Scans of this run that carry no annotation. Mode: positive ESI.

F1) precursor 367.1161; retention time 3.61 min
125.0964 : 6
167.1054 : 9
171.0372 : 6
177.0909 : 6
210.0993 : 6
245.0449 : 6
275.1990 : 8
279.1494 : 7
290.1616 : 7
310.1176 : 7
317.9154 : 6
319.1887 : 10
328.1637 : 6
349.2308 : 6
365.1384 : 82
365.1870 : 26
365.2225 : 10
367.1151 : 100

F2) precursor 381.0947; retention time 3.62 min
85.0580 : 8
90.0849 : 31
153.0921 : 11
160.1012 : 11
171.1011 : 9
211.1046 : 9
233.0793 : 56
264.1997 : 11
279.1028 : 9
296.2068 : 10
312.2262 : 16
313.2369 : 14
317.1786 : 8
329.2392 : 10
339.1929 : 14
363.2788 : 12
379.2112 : 41
381.0940 : 100

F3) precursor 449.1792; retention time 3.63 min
155.1026 : 2
191.1032 : 1
242.2422 : 1
245.1390 : 1
265.1447 : 1
275.1208 : 1
291.1947 : 1
297.1280 : 1
309.1341 : 1
333.0986 : 3
334.1037 : 1
391.1754 : 1
399.1383 : 1
429.1854 : 1
429.2478 : 4
434.2578 : 1
447.2700 : 6
449.1778 : 100

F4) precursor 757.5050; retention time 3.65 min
89.0556 : 15
197.1643 : 10
221.1381 : 10
240.2358 : 17
271.0297 : 9
276.1304 : 9
312.2315 : 35
313.2325 : 25
325.1067 : 13
331.2202 : 10
343.2999 : 21
344.2966 : 9
393.7281 : 9
419.2320 : 9
642.4423 : 18
643.4354 : 10
668.4285 : 15
757.5090 : 100

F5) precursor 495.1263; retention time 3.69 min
105.0363 : 7
167.1133 : 10
221.0654 : 9
221.9963 : 8
229.1484 : 8
289.1202 : 10
291.1140 : 9
299.1464 : 10
325.8855 : 7
381.2318 : 8
432.0959 : 9
445.1687 : 10
475.3100 : 8
492.3296 : 12
493.2509 : 29
493.2782 : 28
493.3101 : 32
495.1270 : 100

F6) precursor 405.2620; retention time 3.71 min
114.0652 : 8
139.1168 : 9
149.0573 : 25
151.0479 : 10
151.1102 : 9
168.1073 : 14
193.0835 : 14
237.1130 : 14
247.9321 : 8
307.1131 : 9
322.1762 : 9
349.7197 : 13
385.2739 : 11
397.0504 : 9
403.1729 : 22
403.2048 : 39
403.2386 : 48
405.2601 : 100

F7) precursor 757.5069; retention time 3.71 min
202.1649 : 13
312.2276 : 13
367.2435 : 13
385.2064 : 11
386.2398 : 12
419.2467 : 12
428.2702 : 14
441.2323 : 14
446.2890 : 14
530.3235 : 12
555.0538 : 13
642.4354 : 22
643.4463 : 21
668.4295 : 11
718.3610 : 19
754.4328 : 12
755.3105 : 19
757.5081 : 100

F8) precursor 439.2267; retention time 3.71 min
149.1270 : 10
161.1250 : 11
184.0762 : 11
184.1056 : 10
211.1361 : 11
235.1231 : 11
290.0690 : 12
294.1137 : 22
310.1190 : 10
328.2004 : 10
337.1933 : 12
417.1079 : 16
419.2596 : 12
423.1245 : 18
436.2837 : 36
437.1927 : 15
437.2551 : 48
439.2318 : 100

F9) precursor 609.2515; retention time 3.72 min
183.1109 : 4
221.1556 : 5
227.1315 : 6
263.0842 : 5
279.1593 : 7
307.0910 : 4
337.1128 : 4
369.1639 : 5
395.2292 : 4
489.2086 : 11
549.2293 : 31
550.2096 : 4
606.3599 : 7
607.2670 : 6
607.3018 : 7
607.3414 : 15
607.4109 : 8
609.2568 : 100

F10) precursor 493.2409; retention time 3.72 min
111.0770 : 4
145.1078 : 3
155.1036 : 3
165.1286 : 3
224.1229 : 3
251.1267 : 3
281.0741 : 3
331.1174 : 3
335.1607 : 3
375.1062 : 3
459.3206 : 4
467.0472 : 3
473.2618 : 4
477.3564 : 3
490.3024 : 3
491.2534 : 10
491.2912 : 6
493.2407 : 100

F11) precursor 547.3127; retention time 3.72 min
133.0569 : 13
143.0708 : 16
157.0851 : 18
201.1641 : 14
239.1922 : 14
245.1386 : 33
326.1300 : 18
337.1023 : 74
341.1976 : 22
369.2283 : 18
377.1954 : 16
387.2314 : 19
411.2769 : 14
415.2291 : 17
487.2733 : 20
507.0640 : 16
545.2764 : 20
545.3400 : 100

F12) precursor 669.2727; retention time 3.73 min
169.0981 : 2
177.1062 : 1
185.1301 : 2
227.1432 : 6
287.1629 : 2
336.2265 : 2
337.1046 : 18
337.2002 : 2
338.1075 : 5
353.0999 : 21
354.1027 : 5
369.1693 : 2
549.2345 : 7
609.2516 : 27
610.2521 : 8
666.8741 : 2
667.3696 : 3
669.2711 : 100

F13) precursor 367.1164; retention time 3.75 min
109.0581 : 8
111.1136 : 9
143.0934 : 13
163.0769 : 8
167.0658 : 11
215.0237 : 8
233.0779 : 21
235.1326 : 11
271.1373 : 8
291.1981 : 11
307.1482 : 9
312.2418 : 7
341.1059 : 8
347.2215 : 9
365.1372 : 90
365.1877 : 15
365.2303 : 17
367.1154 : 100

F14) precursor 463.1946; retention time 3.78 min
121.0657 : 1
123.0763 : 2
159.1150 : 1
215.0701 : 2
254.1382 : 1
260.1531 : 1
301.1517 : 2
311.1086 : 1
317.1671 : 2
347.1086 : 7
348.1118 : 2
367.1779 : 2
392.1487 : 2
443.1952 : 2
443.2518 : 1
461.2121 : 3
461.2535 : 7
463.1935 : 100

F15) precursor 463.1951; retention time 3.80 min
79.0512 : 2
129.0895 : 2
222.1525 : 2
243.0858 : 4
253.0567 : 2
291.1606 : 3
323.2126 : 3
342.0614 : 2
347.1081 : 3
347.1326 : 3
348.1174 : 3
365.1522 : 2
371.3245 : 2
457.2661 : 2
460.3148 : 3
461.2501 : 10
461.2887 : 10
463.1953 : 100

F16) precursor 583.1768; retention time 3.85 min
89.0545 : 7
95.0433 : 5
227.1286 : 5
269.1372 : 50
270.1348 : 8
300.1172 : 6
333.1701 : 7
335.1764 : 11
335.2198 : 59
336.2261 : 9
337.1045 : 100
337.1975 : 12
337.2341 : 20
338.1083 : 30
339.2159 : 6
580.3474 : 26
581.3536 : 20
583.1790 : 100

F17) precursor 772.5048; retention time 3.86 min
137.1281 : 3
197.1616 : 6
241.1752 : 3
309.2168 : 5
312.2286 : 40
313.2332 : 6
327.2285 : 14
357.2036 : 4
416.3162 : 5
443.2629 : 4
477.3064 : 3
549.3607 : 3
585.2919 : 3
638.4430 : 4
657.4477 : 11
658.4362 : 5
683.4340 : 6
772.5103 : 100

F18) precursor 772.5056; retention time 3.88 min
90.0839 : 5
125.0479 : 5
310.2224 : 6
312.2331 : 32
313.1712 : 6
313.2312 : 7
327.2330 : 12
357.2093 : 5
389.1695 : 6
443.2844 : 11
549.3370 : 5
638.4464 : 7
639.4593 : 5
657.4385 : 10
658.4486 : 5
683.4205 : 6
684.4147 : 6
772.5047 : 100

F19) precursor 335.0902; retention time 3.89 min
99.0841 : 7
105.0295 : 4
123.0738 : 3
141.1210 : 7
145.0805 : 4
149.0634 : 7
181.1238 : 4
223.0960 : 3
237.0986 : 6
249.0712 : 4
266.1485 : 4
278.1414 : 3
316.1635 : 3
317.0548 : 4
333.1646 : 16
333.2084 : 22
333.2704 : 6
335.0922 : 100

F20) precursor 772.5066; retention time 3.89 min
197.1686 : 5
309.2201 : 10
312.2264 : 19
313.2236 : 8
327.2334 : 6
357.1970 : 4
376.1614 : 3
416.3040 : 4
443.2850 : 8
461.2769 : 3
549.3527 : 4
638.4490 : 6
657.4376 : 11
683.4195 : 7
768.3965 : 4
768.4773 : 3
769.4488 : 3
772.5065 : 100

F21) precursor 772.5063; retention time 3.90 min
312.2271 : 8
313.2341 : 6
327.2289 : 11
357.2044 : 3
416.3116 : 6
443.2696 : 4
444.2803 : 4
461.2832 : 4
463.2144 : 3
549.3707 : 5
657.4351 : 6
658.4564 : 3
683.4174 : 3
684.4266 : 3
768.5118 : 6
769.4743 : 4
769.5283 : 2
772.5052 : 100

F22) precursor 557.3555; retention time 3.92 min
75.0396 : 10
90.0877 : 65
91.0910 : 10
123.0367 : 9
133.0916 : 10
165.0873 : 13
183.1250 : 16
203.1334 : 11
281.1596 : 9
312.2261 : 100
313.2292 : 16
339.1876 : 10
357.2085 : 20
537.3506 : 9
539.3489 : 12
555.3192 : 13
555.3566 : 16
557.3519 : 56

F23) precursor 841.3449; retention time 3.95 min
169.0999 : 1
207.1162 : 1
279.1681 : 2
339.1926 : 1
399.2149 : 1
421.1988 : 2
541.2414 : 3
601.2598 : 2
661.2693 : 1
662.2818 : 2
721.3040 : 8
722.3072 : 2
723.3109 : 1
781.3247 : 14
782.3316 : 8
783.3362 : 4
839.3228 : 2
841.3463 : 100

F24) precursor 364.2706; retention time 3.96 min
90.0868 : 100
109.0965 : 10
154.1580 : 10
180.1342 : 12
181.0522 : 9
197.1650 : 48
198.1692 : 11
240.1714 : 28
249.2057 : 26
258.0494 : 9
301.2450 : 12
306.7386 : 38
307.2482 : 9
312.2261 : 91
313.2336 : 14
321.0257 : 9
357.1980 : 11
364.2733 : 27

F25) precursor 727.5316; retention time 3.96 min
197.1598 : 7
309.2139 : 12
312.2276 : 48
313.2290 : 14
381.1226 : 4
398.2900 : 3
416.3137 : 23
417.3177 : 5
554.3164 : 3
612.4755 : 14
613.4716 : 4
638.4492 : 12
723.4849 : 3
724.3955 : 5
724.4830 : 9
725.3977 : 8
725.4885 : 3
727.5316 : 100

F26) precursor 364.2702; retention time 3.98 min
90.0863 : 100
125.0445 : 14
135.0200 : 19
137.1171 : 13
185.2333 : 15
190.0847 : 14
195.1271 : 21
197.1626 : 64
211.0893 : 20
239.1105 : 15
249.2098 : 57
306.7357 : 36
309.2154 : 32
312.2274 : 57
335.1810 : 14
357.1713 : 15
362.2019 : 17
364.2687 : 37

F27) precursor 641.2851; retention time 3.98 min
143.0984 : 10
163.1181 : 9
218.0438 : 9
227.1262 : 16
353.2253 : 9
371.2241 : 13
439.1631 : 13
453.1764 : 32
453.2192 : 11
471.2010 : 16
530.2224 : 10
588.4257 : 10
609.3349 : 11
623.3422 : 9
638.3237 : 19
638.4657 : 10
639.3362 : 31
641.2811 : 100

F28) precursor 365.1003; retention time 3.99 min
90.0866 : 55
91.0890 : 4
127.1096 : 1
137.1325 : 2
180.9858 : 2
197.1608 : 5
211.0918 : 1
243.0985 : 1
249.2073 : 7
306.7386 : 8
307.2350 : 3
309.2202 : 3
310.2221 : 2
312.2298 : 15
327.2238 : 4
363.1757 : 2
363.2188 : 3
365.1007 : 100

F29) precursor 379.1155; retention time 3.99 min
105.0298 : 3
149.0953 : 5
175.1158 : 2
181.0502 : 3
189.1195 : 3
211.1623 : 3
216.1045 : 3
237.0861 : 4
259.1714 : 2
261.1077 : 4
269.1166 : 3
283.0750 : 3
305.1605 : 3
363.1565 : 3
363.2147 : 3
377.1838 : 10
377.2233 : 11
379.1143 : 100

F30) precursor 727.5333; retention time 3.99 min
90.0864 : 8
197.1614 : 8
301.2453 : 5
312.2295 : 23
313.2311 : 5
327.2311 : 3
399.3037 : 4
416.3145 : 15
523.3872 : 4
612.4703 : 18
613.4733 : 8
638.4448 : 17
639.4507 : 12
709.5170 : 7
724.4791 : 6
725.4310 : 5
725.4644 : 6
727.5316 : 100

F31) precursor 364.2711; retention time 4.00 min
90.0872 : 100
91.0891 : 8
137.1287 : 6
154.1565 : 5
180.9896 : 26
197.1603 : 21
237.0544 : 8
249.2078 : 20
255.0572 : 5
293.1058 : 6
301.2495 : 11
306.7431 : 26
307.2404 : 6
309.2149 : 13
312.2307 : 49
327.2288 : 9
328.2448 : 5
364.2740 : 14

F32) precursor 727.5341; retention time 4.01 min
197.1643 : 4
211.1346 : 4
309.2187 : 5
312.2287 : 28
416.3129 : 22
417.3175 : 5
523.3804 : 6
612.4587 : 5
613.4683 : 9
638.3954 : 4
638.4471 : 13
639.4539 : 11
709.5426 : 5
723.4751 : 4
724.4962 : 11
725.3940 : 5
725.4901 : 4
727.5297 : 100

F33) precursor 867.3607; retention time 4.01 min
79.0454 : 3
139.0803 : 3
148.0503 : 3
313.1120 : 3
437.1920 : 7
439.2426 : 3
456.1666 : 3
559.2906 : 3
624.1561 : 5
664.0762 : 3
747.3198 : 6
748.3166 : 4
797.0837 : 4
807.3397 : 14
808.3524 : 4
865.3905 : 3
865.4808 : 3
867.3637 : 100

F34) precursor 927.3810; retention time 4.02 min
323.1995 : 1
365.2108 : 3
371.3243 : 2
382.1597 : 1
425.2432 : 2
437.1938 : 2
485.2566 : 2
507.2394 : 2
627.2843 : 2
640.5522 : 2
687.2921 : 1
748.3566 : 1
807.3422 : 6
808.3364 : 3
867.3549 : 15
868.3660 : 8
869.3745 : 2
927.3817 : 100

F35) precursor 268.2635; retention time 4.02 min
97.0940 : 3
124.0816 : 3
135.1145 : 3
136.1079 : 3
175.0795 : 3
197.9592 : 3
200.1999 : 3
209.1553 : 3
211.1977 : 4
223.1708 : 4
245.0964 : 4
246.9798 : 3
249.1216 : 5
249.1485 : 4
249.1869 : 3
251.1992 : 7
254.0945 : 3
268.2651 : 100

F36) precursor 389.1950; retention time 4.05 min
153.0936 : 4
171.1004 : 5
179.1409 : 4
231.0938 : 4
233.0779 : 4
239.1334 : 7
246.0980 : 4
275.1609 : 13
293.1646 : 7
295.2271 : 8
305.1815 : 5
365.1318 : 35
366.1347 : 6
368.1389 : 5
383.1455 : 25
385.1469 : 7
387.2625 : 9
389.1963 : 100

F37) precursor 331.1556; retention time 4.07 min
84.0400 : 12
111.0972 : 9
123.0430 : 8
143.9469 : 9
147.1103 : 10
148.9866 : 100
149.1297 : 13
153.0822 : 8
155.0685 : 10
203.1761 : 9
265.2124 : 8
268.1850 : 8
275.2001 : 17
293.2163 : 11
293.8731 : 8
295.1989 : 11
312.2185 : 8
331.1559 : 37

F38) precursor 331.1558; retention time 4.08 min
148.0497 : 8
148.9644 : 7
148.9857 : 100
149.0532 : 10
150.0930 : 8
153.0900 : 8
155.0751 : 8
166.9870 : 7
171.0808 : 7
183.1789 : 7
219.2113 : 8
254.0242 : 8
278.2300 : 10
295.2313 : 15
296.2285 : 8
296.3000 : 11
297.2213 : 12
331.1558 : 17

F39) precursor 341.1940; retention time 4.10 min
113.0548 : 3
129.0864 : 3
135.0796 : 3
161.1364 : 3
163.0725 : 11
227.1788 : 3
239.1273 : 3
270.1441 : 4
293.2146 : 4
296.6750 : 3
299.1404 : 3
312.1455 : 3
323.2261 : 3
325.2457 : 4
339.1131 : 9
339.1735 : 7
339.2511 : 10
341.1950 : 100

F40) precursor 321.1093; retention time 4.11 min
81.0660 : 21
89.0205 : 16
109.0575 : 10
113.0549 : 16
125.0966 : 9
135.1161 : 10
143.0678 : 9
146.0994 : 10
197.1893 : 9
199.1328 : 15
239.0790 : 9
267.3216 : 11
271.0900 : 13
277.2209 : 12
291.2064 : 10
299.1602 : 10
319.1912 : 9
321.1117 : 100

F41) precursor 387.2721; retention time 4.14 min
159.1004 : 2
163.0789 : 3
169.0760 : 3
171.1129 : 4
172.9404 : 7
225.1637 : 2
257.1710 : 2
263.0710 : 2
293.2138 : 4
305.1069 : 4
323.1296 : 2
341.1294 : 28
342.1309 : 6
343.1277 : 2
359.1444 : 16
371.2331 : 3
385.2457 : 2
387.2721 : 100

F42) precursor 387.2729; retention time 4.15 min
113.0778 : 4
121.0992 : 9
133.1016 : 5
136.9229 : 4
143.1038 : 3
165.9883 : 4
171.0995 : 5
175.0670 : 4
201.1457 : 4
207.1863 : 4
245.1305 : 8
341.1374 : 7
342.1288 : 3
359.1392 : 7
371.2490 : 6
372.2293 : 4
385.2602 : 4
387.2729 : 100

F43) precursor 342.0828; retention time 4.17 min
105.0298 : 93
106.0338 : 6
149.0579 : 100
150.0610 : 11
163.0726 : 4
182.9750 : 4
200.9837 : 4
212.9821 : 7
220.9866 : 4
239.0002 : 17
265.0159 : 17
267.0142 : 5
281.0334 : 7
283.0262 : 97
284.0292 : 13
285.0267 : 14
340.1136 : 5
342.0838 : 11

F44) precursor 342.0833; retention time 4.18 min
105.0297 : 77
106.0330 : 7
149.0583 : 100
150.0618 : 13
163.0724 : 6
182.9721 : 5
194.9771 : 4
196.9513 : 2
220.9901 : 4
238.9988 : 18
240.0056 : 2
265.0159 : 20
267.0148 : 5
281.0301 : 6
283.0263 : 72
284.0287 : 12
285.0293 : 15
342.0831 : 11

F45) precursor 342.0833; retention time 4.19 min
105.0299 : 83
106.0327 : 10
149.0575 : 100
150.0610 : 8
163.0754 : 5
194.9763 : 3
212.9832 : 4
220.9872 : 5
238.9988 : 14
265.0156 : 16
267.0182 : 8
281.0294 : 6
282.0298 : 3
283.0268 : 81
284.0329 : 6
285.0270 : 12
340.1205 : 4
342.0839 : 19

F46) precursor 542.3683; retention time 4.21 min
90.0867 : 84
149.0546 : 12
197.1627 : 17
240.1692 : 7
309.2192 : 6
312.2306 : 100
313.2341 : 26
314.2409 : 7
327.2263 : 9
334.0947 : 7
337.1047 : 21
339.1917 : 8
357.2000 : 10
416.3080 : 7
484.8380 : 11
522.3321 : 6
539.3112 : 7
542.3663 : 63

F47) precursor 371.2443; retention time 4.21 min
97.0930 : 8
127.1054 : 14
127.1298 : 8
149.0573 : 26
160.9904 : 11
171.1011 : 9
179.0026 : 12
189.1076 : 24
211.0887 : 8
235.8862 : 8
255.0692 : 9
268.2635 : 9
281.2516 : 8
293.2108 : 11
297.6770 : 10
317.1137 : 7
369.2588 : 17
371.2422 : 100

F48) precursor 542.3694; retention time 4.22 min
90.0872 : 100
91.0913 : 10
125.0933 : 6
197.1657 : 15
206.1886 : 6
227.1779 : 5
309.2173 : 6
312.2265 : 80
313.2312 : 14
326.2457 : 6
327.2269 : 15
334.0982 : 6
337.1053 : 13
339.1944 : 7
349.2434 : 6
484.8296 : 10
485.3437 : 9
542.3676 : 52

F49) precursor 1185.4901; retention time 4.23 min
239.1411 : 2
473.1570 : 1
708.3354 : 1
751.3595 : 1
760.7084 : 1
825.3689 : 2
945.4048 : 1
946.4138 : 2
947.4088 : 1
1005.4157 : 2
1065.4659 : 3
1066.4438 : 2
1125.4807 : 4
1126.4641 : 2
1127.4680 : 2
1127.5659 : 1
1182.9677 : 1
1185.4888 : 100

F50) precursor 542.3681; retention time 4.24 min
90.0869 : 100
102.0644 : 5
197.1634 : 20
269.2193 : 5
309.2144 : 12
312.2323 : 55
313.2299 : 17
327.2272 : 10
328.2301 : 6
331.2315 : 9
337.1047 : 8
339.1987 : 10
357.2061 : 8
384.1829 : 4
416.3152 : 8
443.2792 : 5
484.8331 : 5
542.3684 : 39

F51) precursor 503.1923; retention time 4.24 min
105.0281 : 4
149.0565 : 100
150.0621 : 12
151.0621 : 3
163.0728 : 3
191.1065 : 2
193.0843 : 16
194.0911 : 5
221.0388 : 2
293.0945 : 3
337.1289 : 11
345.1995 : 2
362.1746 : 2
374.2393 : 2
501.2514 : 2
501.3187 : 14

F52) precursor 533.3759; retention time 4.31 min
117.0890 : 2
192.0827 : 2
207.1320 : 4
246.1178 : 2
251.1308 : 2
373.2469 : 2
378.2291 : 3
386.1876 : 3
399.3002 : 2
403.2512 : 2
415.2842 : 2
472.2202 : 2
516.3889 : 3
517.3179 : 3
530.2890 : 2
531.2983 : 8
531.3626 : 29
533.3761 : 100

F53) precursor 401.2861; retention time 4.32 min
115.9590 : 2
141.0888 : 1
177.0801 : 1
211.1090 : 1
242.1476 : 2
246.1327 : 2
323.2387 : 2
325.2191 : 2
336.9880 : 2
345.1503 : 3
346.1525 : 2
366.9854 : 2
377.0070 : 2
385.3154 : 2
389.0053 : 2
399.2220 : 2
399.2997 : 2
401.2884 : 100

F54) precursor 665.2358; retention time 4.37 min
89.0558 : 3
218.1376 : 3
221.1434 : 2
227.1268 : 4
232.1220 : 3
310.0152 : 3
335.1831 : 3
337.1059 : 90
338.1086 : 22
339.1105 : 6
339.1725 : 2
351.1196 : 100
352.1219 : 24
353.1333 : 5
357.2131 : 2
662.4021 : 6
663.3845 : 7
663.4305 : 34

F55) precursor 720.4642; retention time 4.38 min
90.0878 : 31
91.0918 : 6
107.0839 : 6
133.0799 : 6
197.1635 : 12
240.1685 : 7
261.0922 : 6
312.2277 : 32
313.2310 : 13
337.1025 : 12
339.1913 : 6
357.2029 : 10
447.2814 : 6
512.7335 : 8
553.3561 : 6
668.4197 : 6
717.4943 : 7
720.4610 : 100

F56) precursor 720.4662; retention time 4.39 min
90.0859 : 44
146.0939 : 7
197.1634 : 14
312.2247 : 40
313.2355 : 13
314.2378 : 8
328.2314 : 7
337.1084 : 14
339.1210 : 8
345.1735 : 10
407.1458 : 13
425.2961 : 8
668.4509 : 7
669.4227 : 9
717.3970 : 17
717.4576 : 10
718.3889 : 7
720.4615 : 100

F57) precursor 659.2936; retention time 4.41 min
163.0843 : 4
181.1045 : 4
335.2203 : 4
337.1054 : 29
338.1072 : 6
339.1713 : 5
345.1818 : 100
346.1860 : 18
347.1847 : 6
428.2618 : 4
520.2794 : 6
608.2812 : 4
655.4163 : 4
655.8219 : 4
656.2872 : 4
656.3591 : 8
656.4105 : 4
657.3694 : 12

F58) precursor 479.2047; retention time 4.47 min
95.0855 : 4
158.1513 : 4
161.1266 : 4
166.0925 : 5
219.1088 : 6
221.1366 : 4
225.1342 : 4
259.1419 : 5
275.1337 : 4
307.1397 : 4
312.6622 : 4
333.1584 : 4
408.7656 : 5
428.3292 : 4
431.1164 : 5
476.3041 : 5
477.3062 : 5
479.2027 : 100

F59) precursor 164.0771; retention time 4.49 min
105.0296 : 100
106.0333 : 12
164.0777 : 27

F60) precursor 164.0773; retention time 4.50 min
105.0295 : 100
106.0346 : 14
164.0774 : 25

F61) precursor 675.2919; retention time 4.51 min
89.0550 : 6
133.0845 : 8
177.1139 : 4
190.1113 : 4
199.1251 : 5
221.1397 : 4
333.1451 : 7
335.2238 : 5
337.1046 : 57
338.1116 : 5
365.1361 : 100
366.1391 : 26
367.1470 : 4
654.7319 : 3
672.3889 : 4
672.7355 : 4
673.4153 : 6
673.4745 : 3

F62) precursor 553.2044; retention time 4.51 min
89.0551 : 3
133.0859 : 2
149.0569 : 17
150.0660 : 2
166.0883 : 1
177.1102 : 2
193.0853 : 3
227.1250 : 2
333.0952 : 5
334.0973 : 2
341.0955 : 2
493.1784 : 1
550.3426 : 2
551.2142 : 1
551.3194 : 14
551.5713 : 9
551.6389 : 2
553.2059 : 100

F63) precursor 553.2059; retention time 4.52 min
133.0833 : 2
149.0587 : 2
163.0739 : 2
177.1115 : 3
210.1133 : 1
232.1272 : 1
247.2085 : 1
333.0961 : 6
334.1015 : 2
431.1635 : 1
550.3206 : 3
550.3907 : 1
550.6511 : 1
551.2479 : 1
551.3207 : 14
551.5865 : 2
551.6552 : 6
553.2058 : 100

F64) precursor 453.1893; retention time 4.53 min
121.0621 : 2
143.1046 : 2
163.1311 : 3
251.1211 : 2
276.1526 : 2
296.1184 : 3
307.2483 : 2
317.2098 : 3
318.1538 : 2
331.1452 : 4
368.0389 : 3
416.3875 : 3
435.3011 : 6
437.3422 : 5
437.7846 : 2
451.2405 : 3
451.3051 : 6
453.1894 : 100

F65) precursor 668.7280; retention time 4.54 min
89.0558 : 4
133.0828 : 6
144.0774 : 3
146.0947 : 2
166.0900 : 3
177.1111 : 4
188.1041 : 4
199.1223 : 2
210.1178 : 3
232.1317 : 2
247.2053 : 2
311.2051 : 2
363.1814 : 3
451.2328 : 3
661.3879 : 2
666.7166 : 7
667.0681 : 14
668.7243 : 100

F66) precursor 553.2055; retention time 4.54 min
102.0675 : 1
133.0817 : 5
144.0751 : 3
163.0710 : 2
165.0916 : 1
283.1109 : 1
291.2263 : 1
293.2064 : 1
333.0948 : 5
365.1320 : 2
388.3111 : 3
431.1685 : 4
432.1759 : 1
550.3270 : 2
550.8196 : 3
551.3191 : 23
551.6565 : 12
553.2054 : 100

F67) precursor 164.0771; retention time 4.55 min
105.0298 : 100
106.0332 : 13
164.0770 : 36

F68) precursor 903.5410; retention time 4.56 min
87.0379 : 1
89.0545 : 2
133.0830 : 4
177.1107 : 4
188.1042 : 1
221.1358 : 1
247.2055 : 1
265.1635 : 1
276.1524 : 1
291.2332 : 2
333.2157 : 1
495.2579 : 1
727.4411 : 1
870.5273 : 1
900.5297 : 2
901.0576 : 11
901.5601 : 13
903.5388 : 100

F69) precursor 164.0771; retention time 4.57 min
105.0300 : 100
106.0335 : 11
164.0777 : 36

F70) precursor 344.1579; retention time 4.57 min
105.0298 : 14
163.0738 : 100
164.0772 : 10

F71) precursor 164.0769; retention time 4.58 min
105.0299 : 100
106.0331 : 13
164.0769 : 31

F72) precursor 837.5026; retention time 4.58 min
87.0402 : 1
89.0555 : 2
133.0833 : 6
166.0891 : 1
175.0955 : 1
177.1102 : 4
199.1241 : 1
210.1147 : 1
221.1371 : 3
247.2065 : 2
291.2334 : 2
451.2316 : 1
804.4897 : 1
804.9908 : 1
834.4867 : 4
835.0143 : 8
835.5184 : 8
837.4996 : 100

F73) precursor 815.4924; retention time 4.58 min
87.0400 : 1
89.0552 : 2
133.0828 : 5
155.0972 : 1
175.0936 : 1
177.1113 : 5
188.1007 : 1
199.1252 : 1
221.1385 : 3
243.1517 : 1
247.2049 : 2
265.1654 : 1
291.2333 : 2
782.9860 : 1
812.4799 : 4
813.0041 : 12
813.5076 : 9
815.4870 : 100

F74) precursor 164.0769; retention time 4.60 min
105.0298 : 100
106.0334 : 12
164.0766 : 32

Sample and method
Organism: Homo sapiens
Acquired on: maXis
Sample: clinical group: healthy; material: skin
Study: DrugMetabolism
